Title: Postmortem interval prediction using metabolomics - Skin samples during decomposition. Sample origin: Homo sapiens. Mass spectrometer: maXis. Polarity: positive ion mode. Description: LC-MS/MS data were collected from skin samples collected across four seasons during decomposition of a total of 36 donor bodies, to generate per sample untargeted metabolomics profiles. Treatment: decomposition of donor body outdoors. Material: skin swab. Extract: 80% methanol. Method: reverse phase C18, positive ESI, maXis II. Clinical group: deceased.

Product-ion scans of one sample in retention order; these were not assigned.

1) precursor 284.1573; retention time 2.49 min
{125.064 ... 44, 216.162 ... 9, 221.099 ... 63, 227.186 ... 26, 261.069 ... 36, 265.066 ... 30, 265.137 ... 100}

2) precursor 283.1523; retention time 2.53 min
{133.061 ... 41, 163.132 ... 27, 171.140 ... 35, 177.161 ... 34, 203.104 ... 36, 209.171 ... 33, 225.111 ... 34, 247.234 ... 45, 261.032 ... 34, 265.137 ... 100, 266.270 ... 30, 267.039 ... 35, 268.072 ... 30, 281.129 ... 63}

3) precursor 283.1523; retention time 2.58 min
{85.061 ... 70, 85.106 ... 96, 94.076 ... 73, 97.104 ... 67, 115.081 ... 63, 167.108 ... 94, 181.050 ... 100, 207.065 ... 81, 215.006 ... 80, 225.115 ... 68, 243.224 ... 91, 265.149 ... 70, 265.258 ... 77, 266.162 ... 68}

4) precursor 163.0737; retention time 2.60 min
{105.033 ... 100, 163.074 ... 75}

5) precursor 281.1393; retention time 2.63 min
{83.082 ... 42, 129.085 ... 21, 133.091 ... 17, 139.084 ... 19, 144.078 ... 24, 185.130 ... 23, 205.048 ... 18, 225.063 ... 24, 241.103 ... 20, 257.079 ... 13, 265.120 ... 41, 265.233 ... 23, 266.174 ... 8, 281.137 ... 100}

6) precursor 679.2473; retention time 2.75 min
{85.024 ... 3, 151.046 ... 2, 152.036 ... 3, 243.097 ... 3, 249.106 ... 3, 337.041 ... 5, 337.105 ... 72, 338.107 ... 13, 339.122 ... 3, 363.105 ... 3, 365.137 ... 100, 366.140 ... 14, 367.129 ... 5, 479.160 ... 2}

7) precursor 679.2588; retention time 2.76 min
{336.990 ... 3, 337.104 ... 67, 338.106 ... 11, 339.095 ... 3, 339.143 ... 3, 349.178 ... 3, 365.002 ... 4, 365.064 ... 11, 365.136 ... 100, 366.065 ... 5, 366.136 ... 30, 367.118 ... 5, 573.149 ... 3, 677.322 ... 3}

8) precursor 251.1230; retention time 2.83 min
{140.949 ... 3, 161.097 ... 8, 164.082 ... 10, 181.079 ... 8, 190.176 ... 9, 235.119 ... 2, 247.076 ... 9, 249.153 ... 13, 251.121 ... 100}

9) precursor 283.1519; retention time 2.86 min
{81.896 ... 20, 105.065 ... 19, 123.005 ... 20, 123.044 ... 44, 167.065 ... 21, 171.140 ... 22, 181.057 ... 42, 183.048 ... 21, 247.115 ... 35, 264.213 ... 21, 265.139 ... 19, 265.161 ... 20, 281.152 ... 17, 283.149 ... 100}

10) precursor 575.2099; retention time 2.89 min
{233.058 ... 21, 261.109 ... 25, 268.126 ... 20, 289.101 ... 14, 337.011 ... 14, 337.072 ... 14, 337.106 ... 100, 338.045 ... 16, 338.087 ... 15, 338.120 ... 26, 365.126 ... 65, 366.143 ... 15, 367.220 ... 18, 417.049 ... 15}

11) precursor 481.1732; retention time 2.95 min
{137.021 ... 3, 155.065 ... 3, 180.906 ... 3, 181.051 ... 100, 182.049 ... 9, 199.063 ... 13, 206.070 ... 3, 267.142 ... 4, 267.164 ... 4, 271.119 ... 3, 325.066 ... 5, 338.984 ... 3, 343.107 ... 17, 348.002 ... 3}

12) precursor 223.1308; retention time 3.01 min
{109.062 ... 15, 177.131 ... 14, 178.053 ... 14, 207.056 ... 11, 223.128 ... 100}

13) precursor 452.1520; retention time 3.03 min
{97.069 ... 10, 151.025 ... 10, 177.091 ... 9, 185.046 ... 19, 185.079 ... 100, 190.027 ... 9, 233.066 ... 10, 237.103 ... 13, 268.081 ... 26, 269.075 ... 13, 293.106 ... 14, 311.055 ... 11, 313.105 ... 14, 399.260 ... 10}

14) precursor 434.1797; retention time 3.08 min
{124.045 ... 16, 149.104 ... 18, 211.098 ... 18, 212.098 ... 16, 233.077 ... 29, 250.064 ... 22, 261.002 ... 18, 263.127 ... 19, 265.145 ... 14, 267.065 ... 18, 268.085 ... 60, 330.078 ... 18, 338.100 ... 18, 434.174 ... 100}

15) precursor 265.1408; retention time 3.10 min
{99.040 ... 4, 101.015 ... 2, 123.086 ... 3, 161.138 ... 2, 181.081 ... 2, 185.124 ... 3, 189.125 ... 2, 190.056 ... 2, 191.092 ... 2, 207.103 ... 2, 209.109 ... 2, 219.122 ... 4, 248.159 ... 2, 265.140 ... 100}

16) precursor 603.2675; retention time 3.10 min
{209.049 ... 4, 227.059 ... 21, 228.061 ... 3, 245.070 ... 20, 246.073 ... 4, 263.081 ... 36, 264.072 ... 3, 415.161 ... 100, 416.163 ... 22, 417.140 ... 3, 417.170 ... 4, 433.178 ... 3}

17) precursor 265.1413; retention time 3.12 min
{97.066 ... 8, 111.079 ... 6, 121.092 ... 7, 149.091 ... 7, 167.101 ... 6, 195.060 ... 5, 200.952 ... 6, 202.155 ... 7, 205.085 ... 14, 209.115 ... 16, 223.087 ... 10, 249.157 ... 11, 263.136 ... 6, 265.140 ... 100}

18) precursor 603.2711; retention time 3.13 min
{137.061 ... 18, 181.049 ... 35, 209.084 ... 55, 247.060 ... 19, 255.087 ... 51, 265.096 ... 20, 292.166 ... 21, 305.117 ... 17, 336.207 ... 17, 337.086 ... 31, 363.131 ... 19, 365.140 ... 100, 415.162 ... 24, 417.146 ... 22}

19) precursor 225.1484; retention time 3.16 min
{95.050 ... 24, 99.075 ... 17, 109.093 ... 17, 123.117 ... 17, 127.071 ... 20, 137.076 ... 17, 137.099 ... 23, 149.103 ... 25, 161.140 ... 19, 167.078 ... 16, 167.113 ... 23, 207.086 ... 32, 207.142 ... 100, 208.138 ... 23}

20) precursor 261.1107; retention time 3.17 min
{105.039 ... 45, 183.133 ... 83, 191.114 ... 37, 204.025 ... 31, 207.071 ... 73, 208.144 ... 23, 209.132 ... 51, 225.151 ... 100, 227.093 ... 59, 236.081 ... 44, 243.122 ... 46, 243.169 ... 50, 245.062 ... 44, 245.126 ... 42}

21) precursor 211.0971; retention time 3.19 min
{105.030 ... 75, 123.124 ... 17, 125.103 ... 9, 149.020 ... 55, 149.058 ... 100, 169.126 ... 36, 191.069 ... 29, 192.110 ... 31, 193.082 ... 34, 196.954 ... 15, 197.019 ... 38}

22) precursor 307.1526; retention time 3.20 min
{113.048 ... 85, 117.116 ... 67, 127.044 ... 60, 175.092 ... 68, 179.075 ... 64, 203.068 ... 63, 244.999 ... 63, 260.164 ... 59, 271.226 ... 60, 281.115 ... 85, 284.069 ... 73, 287.152 ... 65, 289.132 ... 68, 303.115 ... 100}

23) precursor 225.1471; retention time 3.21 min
{79.102 ... 12, 109.067 ... 17, 125.056 ... 4, 143.066 ... 12, 161.128 ... 3, 163.109 ... 10, 163.129 ... 14, 173.134 ... 5, 176.979 ... 9, 183.110 ... 13, 207.140 ... 11, 208.148 ... 9, 221.064 ... 10, 225.145 ... 100}

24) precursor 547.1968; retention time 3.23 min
{213.069 ... 4, 233.045 ... 4, 233.081 ... 18, 242.077 ... 4, 255.051 ... 3, 307.156 ... 5, 337.008 ... 3, 337.101 ... 100, 338.103 ... 25, 343.108 ... 5, 365.070 ... 4, 369.122 ... 3, 375.183 ... 4, 411.191 ... 3}

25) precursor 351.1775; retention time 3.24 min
{139.043 ... 9, 151.081 ... 10, 155.054 ... 14, 192.116 ... 12, 233.101 ... 13, 240.101 ... 13, 317.182 ... 10, 331.190 ... 9, 333.294 ... 14, 335.194 ... 10, 348.918 ... 10, 349.157 ... 14, 349.195 ... 21, 351.181 ... 100}

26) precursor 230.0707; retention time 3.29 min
{105.034 ... 71, 106.041 ... 31, 145.022 ... 12, 149.060 ... 92, 150.063 ... 86, 151.062 ... 11, 160.993 ... 36, 179.002 ... 19, 197.013 ... 33, 211.100 ... 12, 212.069 ... 15, 212.097 ... 55, 215.027 ... 48, 230.069 ... 100}

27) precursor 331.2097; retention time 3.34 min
{110.098 ... 5, 149.060 ... 100, 150.065 ... 16, 151.040 ... 21, 157.078 ... 6, 187.103 ... 6, 199.157 ... 8, 219.117 ... 5, 229.092 ... 6, 237.047 ... 5, 255.038 ... 6, 297.203 ... 6, 315.114 ... 7, 331.212 ... 70}

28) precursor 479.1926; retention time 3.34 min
{151.022 ... 12, 151.043 ... 44, 152.048 ... 11, 169.049 ... 25, 203.078 ... 10, 233.080 ... 12, 233.088 ... 14, 234.083 ... 10, 267.119 ... 100, 267.160 ... 18, 268.150 ... 17, 285.255 ... 10, 313.093 ... 25, 314.080 ... 12}

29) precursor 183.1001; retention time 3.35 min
{95.051 ... 70, 139.118 ... 79, 141.086 ... 100, 141.963 ... 68, 151.051 ... 76, 177.974 ... 64}

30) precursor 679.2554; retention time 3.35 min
{81.038 ... 3, 92.059 ... 3, 127.079 ... 3, 135.082 ... 5, 337.106 ... 38, 338.107 ... 6, 351.165 ... 3, 359.154 ... 3, 363.151 ... 6, 365.135 ... 100, 366.137 ... 22, 367.150 ... 5, 367.196 ... 7, 397.116 ... 4}

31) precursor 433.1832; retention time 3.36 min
{105.030 ... 6, 181.086 ... 6, 195.054 ... 6, 215.044 ... 6, 223.123 ... 14, 225.133 ... 7, 233.039 ... 14, 233.081 ... 100, 233.115 ... 6, 234.084 ... 19, 249.077 ... 8, 283.078 ... 6, 283.105 ... 7, 415.225 ... 7}

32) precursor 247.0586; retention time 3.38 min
{145.087 ... 18, 147.047 ... 17, 165.065 ... 11, 179.005 ... 9, 189.108 ... 11, 211.138 ... 34, 215.007 ... 11, 215.029 ... 10, 225.080 ... 11, 228.109 ... 16, 229.949 ... 4, 230.149 ... 13, 247.061 ... 100}

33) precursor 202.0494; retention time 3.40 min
{87.907 ... 6, 171.039 ... 4, 182.048 ... 25, 183.097 ... 27, 183.125 ... 10, 183.143 ... 31, 202.050 ... 100}

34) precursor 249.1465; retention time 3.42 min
{159.121 ... 4, 167.073 ... 15, 169.064 ... 11, 189.084 ... 11, 205.073 ... 8, 220.089 ... 6, 249.145 ... 100}

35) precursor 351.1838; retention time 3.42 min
{125.095 ... 7, 161.093 ... 7, 197.156 ... 7, 220.092 ... 8, 235.091 ... 25, 293.117 ... 10, 293.136 ... 15, 307.145 ... 18, 326.960 ... 7, 333.199 ... 8, 349.076 ... 8, 349.157 ... 11, 349.200 ... 8, 351.182 ... 100}

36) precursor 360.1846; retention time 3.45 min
{91.055 ... 4, 105.035 ... 12, 125.099 ... 5, 131.052 ... 3, 135.082 ... 3, 163.074 ... 100, 164.078 ... 17, 167.054 ... 4, 177.131 ... 3, 227.149 ... 3, 243.013 ... 5, 282.141 ... 4, 326.214 ... 3, 343.125 ... 7}

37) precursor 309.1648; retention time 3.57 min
{93.070 ... 16, 99.045 ... 14, 135.116 ... 13, 171.108 ... 15, 208.122 ... 13, 221.092 ... 15, 238.023 ... 14, 247.139 ... 13, 263.113 ... 17, 263.165 ... 13, 288.081 ... 14, 307.155 ... 37, 307.183 ... 15, 309.167 ... 100}

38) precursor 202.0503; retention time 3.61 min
{115.981 ... 13, 162.020 ... 16, 167.107 ... 16, 183.107 ... 14, 183.138 ... 13, 189.049 ... 25, 202.050 ... 100}

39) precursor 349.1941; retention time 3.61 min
{105.035 ... 57, 153.127 ... 62, 163.108 ... 66, 242.989 ... 56, 245.122 ... 100, 249.152 ... 58, 295.230 ... 75, 303.188 ... 62, 313.165 ... 79, 315.193 ... 60, 319.154 ... 55, 333.178 ... 56, 347.102 ... 66, 347.195 ... 87}

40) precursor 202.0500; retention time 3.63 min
{87.032 ... 30, 146.948 ... 13, 163.150 ... 31, 173.134 ... 20, 183.065 ... 21, 183.144 ... 13, 185.082 ... 19, 185.114 ... 25, 202.051 ... 100}

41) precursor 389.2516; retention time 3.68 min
{153.032 ... 4, 167.045 ... 4, 181.055 ... 3, 223.134 ... 4, 233.118 ... 5, 251.119 ... 5, 281.191 ... 4, 295.071 ... 5, 343.043 ... 4, 359.192 ... 3, 373.179 ... 3, 387.199 ... 5, 387.232 ... 4, 389.251 ... 100}

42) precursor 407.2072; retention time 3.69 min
{179.022 ... 31, 201.111 ... 42, 207.067 ... 33, 225.114 ... 33, 233.076 ... 43, 248.103 ... 30, 249.096 ... 34, 251.131 ... 100, 252.123 ... 27, 291.126 ... 46, 323.105 ... 28, 355.204 ... 34, 405.181 ... 28, 405.223 ... 92}

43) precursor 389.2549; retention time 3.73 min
{133.083 ... 6, 155.104 ... 17, 185.140 ... 6, 191.104 ... 6, 217.082 ... 30, 235.099 ... 8, 317.111 ... 6, 337.060 ... 6, 349.058 ... 7, 355.206 ... 6, 369.131 ... 6, 371.140 ... 7, 387.242 ... 10, 389.254 ... 100}

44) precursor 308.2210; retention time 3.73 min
{93.060 ... 15, 155.098 ... 11, 165.025 ... 15, 179.076 ... 12, 185.130 ... 15, 195.097 ... 12, 247.181 ... 10, 255.171 ... 11, 265.159 ... 14, 290.174 ... 12, 290.218 ... 24, 291.179 ... 14, 292.153 ... 12, 308.218 ... 100}

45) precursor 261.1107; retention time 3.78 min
{101.055 ... 10, 113.098 ... 11, 138.047 ... 8, 161.055 ... 4, 207.182 ... 18, 259.117 ... 6, 261.110 ... 100}

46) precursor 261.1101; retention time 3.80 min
{169.153 ... 36, 214.120 ... 41, 215.009 ... 34, 225.140 ... 100, 238.086 ... 48, 243.098 ... 55}

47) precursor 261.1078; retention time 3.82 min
{105.005 ... 9, 121.095 ... 9, 139.029 ... 12, 158.070 ... 12, 171.028 ... 3, 173.082 ... 6, 194.051 ... 4, 203.031 ... 7, 213.146 ... 7, 226.122 ... 2, 236.824 ... 9, 243.188 ... 9, 261.109 ... 100}

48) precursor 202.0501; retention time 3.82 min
{105.034 ... 10, 109.063 ... 10, 156.025 ... 11, 156.991 ... 14, 171.197 ... 5, 178.986 ... 11, 200.036 ... 17, 202.049 ... 100}

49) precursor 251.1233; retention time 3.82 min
{121.104 ... 16, 145.107 ... 16, 211.104 ... 13, 233.142 ... 8, 235.116 ... 15, 245.969 ... 11, 251.122 ... 100}

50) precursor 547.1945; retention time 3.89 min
{233.077 ... 10, 335.191 ... 2, 337.105 ... 100, 338.097 ... 20, 339.112 ... 4}

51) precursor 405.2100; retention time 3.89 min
{149.097 ... 40, 163.074 ... 29, 167.103 ... 32, 200.098 ... 38, 209.126 ... 32, 217.086 ... 30, 227.131 ... 96, 233.073 ... 35, 243.077 ... 22, 245.134 ... 42, 269.126 ... 27, 270.143 ... 26, 387.192 ... 100, 388.212 ... 20}

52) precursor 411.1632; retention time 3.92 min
{105.036 ... 3, 111.000 ... 4, 163.078 ... 4, 231.081 ... 4, 233.080 ... 3, 251.131 ... 4, 291.076 ... 8, 291.122 ... 6, 329.204 ... 3, 351.131 ... 11, 355.150 ... 3, 393.204 ... 3, 409.262 ... 5, 411.162 ... 100}

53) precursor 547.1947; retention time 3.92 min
{185.088 ... 2, 233.074 ... 14, 336.996 ... 2, 337.103 ... 100, 338.108 ... 18, 339.107 ... 3}

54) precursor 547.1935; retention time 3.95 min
{203.022 ... 11, 233.073 ... 15, 233.153 ... 10, 234.073 ... 14, 261.106 ... 52, 307.118 ... 20, 307.176 ... 13, 308.099 ... 10, 337.100 ... 100, 338.112 ... 18, 338.185 ... 10, 339.106 ... 16, 395.138 ... 10, 400.184 ... 10}

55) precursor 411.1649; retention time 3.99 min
{143.101 ... 6, 147.040 ... 7, 247.096 ... 6, 255.064 ... 7, 290.054 ... 6, 291.113 ... 8, 292.128 ... 8, 311.221 ... 6, 351.153 ... 12, 375.230 ... 12, 385.149 ... 6, 409.186 ... 10, 409.230 ... 10, 411.162 ... 100}

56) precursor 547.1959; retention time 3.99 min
{233.076 ... 17, 275.155 ... 2, 336.950 ... 2, 336.996 ... 3, 337.104 ... 100, 338.110 ... 12}

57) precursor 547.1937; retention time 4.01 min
{211.176 ... 8, 215.000 ... 7, 233.022 ... 7, 233.077 ... 20, 261.112 ... 23, 309.175 ... 9, 312.116 ... 7, 331.073 ... 8, 336.906 ... 8, 337.107 ... 100, 338.113 ... 20, 402.124 ... 10, 509.267 ... 9, 515.167 ... 7}

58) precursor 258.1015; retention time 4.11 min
{105.035 ... 69, 106.038 ... 13, 117.091 ... 29, 118.093 ... 16, 160.991 ... 27, 163.073 ... 100, 164.080 ... 73, 179.004 ... 26, 197.014 ... 58, 215.020 ... 70, 239.130 ... 37, 240.131 ... 40, 241.137 ... 12, 258.098 ... 79}

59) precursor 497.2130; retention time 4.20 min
{259.095 ... 62, 260.096 ... 11, 261.110 ... 100, 262.115 ... 13, 263.118 ... 3}

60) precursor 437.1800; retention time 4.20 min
{95.047 ... 7, 117.076 ... 8, 141.074 ... 7, 191.052 ... 8, 211.093 ... 6, 233.020 ... 6, 279.162 ... 7, 293.131 ... 11, 377.148 ... 25, 378.160 ... 6, 435.167 ... 9, 435.220 ... 19, 435.269 ... 46, 437.184 ... 100}

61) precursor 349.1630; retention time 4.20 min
{156.110 ... 15, 173.099 ... 15, 179.072 ... 12, 181.049 ... 16, 181.121 ... 15, 199.147 ... 15, 213.110 ... 16, 226.130 ... 15, 293.213 ... 22, 311.231 ... 13, 329.168 ... 13, 333.156 ... 19, 333.305 ... 12, 349.160 ... 100}

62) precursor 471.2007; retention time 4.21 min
{98.976 ... 2, 197.061 ... 2, 226.110 ... 2, 233.075 ... 38, 234.084 ... 2, 259.097 ... 10, 261.054 ... 5, 261.111 ... 100, 262.113 ... 14, 263.080 ... 2, 263.164 ... 2, 268.116 ... 2, 354.140 ... 2, 469.269 ... 3}

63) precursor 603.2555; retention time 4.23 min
{165.066 ... 5, 181.051 ... 4, 188.112 ... 4, 261.110 ... 34, 262.116 ... 6, 263.118 ... 3, 349.173 ... 5, 365.134 ... 100, 365.200 ... 4, 366.142 ... 16, 367.150 ... 6, 370.139 ... 4, 585.909 ... 4, 600.243 ... 4}

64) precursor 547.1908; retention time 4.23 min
{115.040 ... 5, 117.054 ... 6, 177.109 ... 4, 179.068 ... 5, 233.076 ... 6, 234.072 ... 4, 249.158 ... 4, 261.109 ... 8, 331.047 ... 4, 337.107 ... 100, 338.112 ... 20, 339.116 ... 8, 431.223 ... 4, 529.260 ... 5}

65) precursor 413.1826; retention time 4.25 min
{105.036 ... 18, 115.031 ... 16, 149.061 ... 100, 175.107 ... 21, 193.093 ... 37, 197.004 ... 15, 203.095 ... 52, 204.094 ... 17, 211.098 ... 15, 307.074 ... 14, 307.119 ... 20, 351.145 ... 14, 393.208 ... 14, 411.185 ... 15}

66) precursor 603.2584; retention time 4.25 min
{153.057 ... 4, 179.006 ... 3, 205.119 ... 4, 243.101 ... 5, 245.144 ... 4, 261.048 ... 4, 261.107 ... 23, 262.112 ... 4, 337.115 ... 4, 365.069 ... 4, 365.136 ... 100, 366.076 ... 4, 366.139 ... 16, 367.135 ... 6}

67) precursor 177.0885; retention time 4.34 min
{173.154 ... 7, 177.085 ... 100}

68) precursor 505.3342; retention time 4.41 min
{149.076 ... 3, 150.095 ... 3, 191.146 ... 3, 199.137 ... 4, 207.097 ... 3, 223.101 ... 3, 259.050 ... 3, 261.084 ... 6, 262.112 ... 6, 265.087 ... 3, 265.117 ... 5, 437.171 ... 5, 503.319 ... 4, 505.335 ... 100}

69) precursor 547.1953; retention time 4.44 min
{186.077 ... 3, 233.078 ... 11, 281.072 ... 3, 308.161 ... 3, 309.167 ... 3, 335.182 ... 3, 337.102 ... 100, 337.149 ... 3, 338.067 ... 5, 338.111 ... 25, 339.130 ... 3, 384.071 ... 3, 511.169 ... 4, 545.253 ... 4}

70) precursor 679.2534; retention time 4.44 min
{169.110 ... 4, 171.090 ... 3, 177.089 ... 4, 233.074 ... 3, 243.061 ... 3, 337.107 ... 44, 338.105 ... 11, 351.214 ... 7, 352.233 ... 3, 365.135 ... 100, 366.131 ... 11, 422.721 ... 3, 445.233 ... 5, 535.327 ... 3}

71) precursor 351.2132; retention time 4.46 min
{121.073 ... 57, 193.088 ... 48, 197.155 ... 58, 227.207 ... 40, 237.062 ... 46, 243.101 ... 44, 248.101 ... 49, 257.169 ... 47, 317.255 ... 58, 335.195 ... 53, 349.061 ... 42, 349.101 ... 49, 349.168 ... 60, 349.201 ... 100}

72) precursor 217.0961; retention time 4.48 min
{95.086 ... 11, 105.024 ... 12, 105.041 ... 12, 106.027 ... 11, 139.080 ... 15, 145.101 ... 9, 161.993 ... 14, 162.127 ... 7, 175.101 ... 13, 180.005 ... 10, 183.104 ... 6, 197.009 ... 21, 217.096 ... 100}

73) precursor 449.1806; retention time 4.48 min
{116.965 ... 6, 117.085 ... 8, 223.122 ... 6, 261.109 ... 17, 275.096 ... 6, 321.112 ... 6, 333.091 ... 6, 363.149 ... 7, 379.071 ... 6, 431.239 ... 6, 446.310 ... 7, 447.168 ... 9, 447.243 ... 7, 449.184 ... 100}

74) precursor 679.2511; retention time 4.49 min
{83.048 ... 3, 166.958 ... 3, 171.101 ... 3, 232.112 ... 3, 241.102 ... 4, 243.131 ... 3, 303.155 ... 4, 337.105 ... 46, 338.104 ... 8, 365.135 ... 100, 366.135 ... 18, 367.069 ... 3, 367.136 ... 5, 427.247 ... 3}

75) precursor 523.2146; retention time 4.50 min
{155.050 ... 9, 247.921 ... 9, 261.104 ... 14, 327.127 ... 10, 343.141 ... 11, 403.169 ... 10, 404.181 ... 13, 463.194 ... 16, 464.206 ... 10, 505.262 ... 10, 520.312 ... 14, 521.248 ... 13, 521.310 ... 10, 523.220 ... 100}

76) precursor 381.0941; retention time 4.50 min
{93.069 ... 10, 123.120 ... 8, 149.060 ... 9, 163.082 ... 7, 175.017 ... 9, 233.078 ... 32, 238.047 ... 8, 263.209 ... 7, 333.136 ... 8, 347.035 ... 7, 361.252 ... 9, 379.166 ... 10, 379.205 ... 7, 381.098 ... 100}

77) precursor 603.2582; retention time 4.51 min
{101.059 ... 8, 203.122 ... 8, 253.147 ... 10, 259.101 ... 7, 261.110 ... 52, 262.032 ... 7, 262.120 ... 7, 291.140 ... 6, 364.215 ... 7, 365.135 ... 100, 366.089 ... 8, 366.138 ... 11, 393.110 ... 7, 601.299 ... 7}

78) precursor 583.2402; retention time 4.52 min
{95.051 ... 5, 184.115 ... 4, 201.135 ... 9, 203.139 ... 4, 267.156 ... 9, 343.160 ... 5, 403.162 ... 8, 463.191 ... 14, 464.197 ... 5, 523.210 ... 30, 524.220 ... 6, 567.294 ... 5, 580.324 ... 4, 583.234 ... 100}

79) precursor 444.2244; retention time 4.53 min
{95.088 ... 10, 127.069 ... 9, 132.987 ... 14, 149.015 ... 12, 227.138 ... 11, 233.078 ... 100, 234.084 ... 16, 235.055 ... 10, 258.090 ... 9, 259.117 ... 9, 261.097 ... 15, 261.118 ... 14, 267.007 ... 10, 429.143 ... 10}

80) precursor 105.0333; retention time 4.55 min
{105.001 ... 17, 105.033 ... 100}

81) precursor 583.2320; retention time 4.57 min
{95.054 ... 45, 219.141 ... 32, 223.103 ... 37, 261.155 ... 33, 267.165 ... 62, 337.103 ... 63, 343.149 ... 45, 463.151 ... 42, 463.179 ... 72, 464.379 ... 34, 523.220 ... 100, 524.200 ... 42, 581.243 ... 40, 581.288 ... 43}

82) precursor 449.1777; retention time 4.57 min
{89.063 ... 15, 149.028 ... 40, 149.058 ... 44, 193.081 ... 16, 227.129 ... 41, 237.076 ... 30, 241.141 ... 40, 245.138 ... 19, 259.148 ... 18, 341.087 ... 20, 429.251 ... 75, 447.237 ... 19, 447.268 ... 19, 449.183 ... 100}

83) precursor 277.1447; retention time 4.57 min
{95.088 ... 39, 133.070 ... 48, 165.052 ... 58, 170.084 ... 35, 195.115 ... 100, 197.129 ... 41, 213.098 ... 32, 213.122 ... 95, 214.128 ... 33, 220.065 ... 98, 223.107 ... 40, 232.118 ... 42, 241.081 ... 33, 261.180 ... 47}

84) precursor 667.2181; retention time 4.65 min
{135.082 ... 31, 173.133 ... 35, 177.103 ... 38, 181.120 ... 39, 227.131 ... 44, 337.106 ... 84, 338.114 ... 42, 351.204 ... 30, 351.235 ... 42, 353.098 ... 100, 354.229 ... 43, 355.218 ... 35, 471.056 ... 35, 665.281 ... 37}

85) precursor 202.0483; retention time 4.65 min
{99.085 ... 15, 184.162 ... 13, 202.051 ... 100}

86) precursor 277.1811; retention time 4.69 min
{105.016 ... 9, 107.079 ... 7, 113.094 ... 16, 116.054 ... 16, 149.127 ... 13, 177.073 ... 11, 191.070 ... 25, 209.165 ... 10, 231.017 ... 10, 251.079 ... 12, 259.196 ... 9, 275.276 ... 37, 277.178 ... 100}

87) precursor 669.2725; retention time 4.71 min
{169.102 ... 11, 227.140 ... 7, 337.030 ... 5, 337.104 ... 58, 337.194 ... 7, 338.102 ... 12, 353.100 ... 54, 353.190 ... 5, 354.093 ... 5, 489.200 ... 5, 549.221 ... 9, 609.244 ... 24, 610.257 ... 7, 669.269 ... 100}

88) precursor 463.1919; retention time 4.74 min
{153.124 ... 3, 226.867 ... 3, 228.120 ... 4, 233.078 ... 4, 259.155 ... 4, 261.107 ... 5, 271.158 ... 4, 277.147 ... 6, 291.122 ... 4, 301.071 ... 4, 351.122 ... 4, 417.272 ... 4, 461.210 ... 8, 463.195 ... 100}

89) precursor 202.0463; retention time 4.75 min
{109.058 ... 29, 113.056 ... 27, 124.081 ... 19, 141.089 ... 18, 147.085 ... 22, 147.108 ... 15, 159.076 ... 22, 160.989 ... 20, 183.142 ... 5, 202.045 ... 100}

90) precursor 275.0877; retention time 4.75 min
{105.034 ... 100, 106.090 ... 69, 127.112 ... 67, 150.063 ... 51, 163.099 ... 65, 185.131 ... 52, 220.160 ... 37, 231.058 ... 88, 233.072 ... 67, 247.182 ... 68, 256.222 ... 72, 257.160 ... 60, 264.080 ... 85}

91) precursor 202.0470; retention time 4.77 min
{87.028 ... 19, 145.125 ... 12, 162.016 ... 14, 167.139 ... 13, 202.050 ... 100}
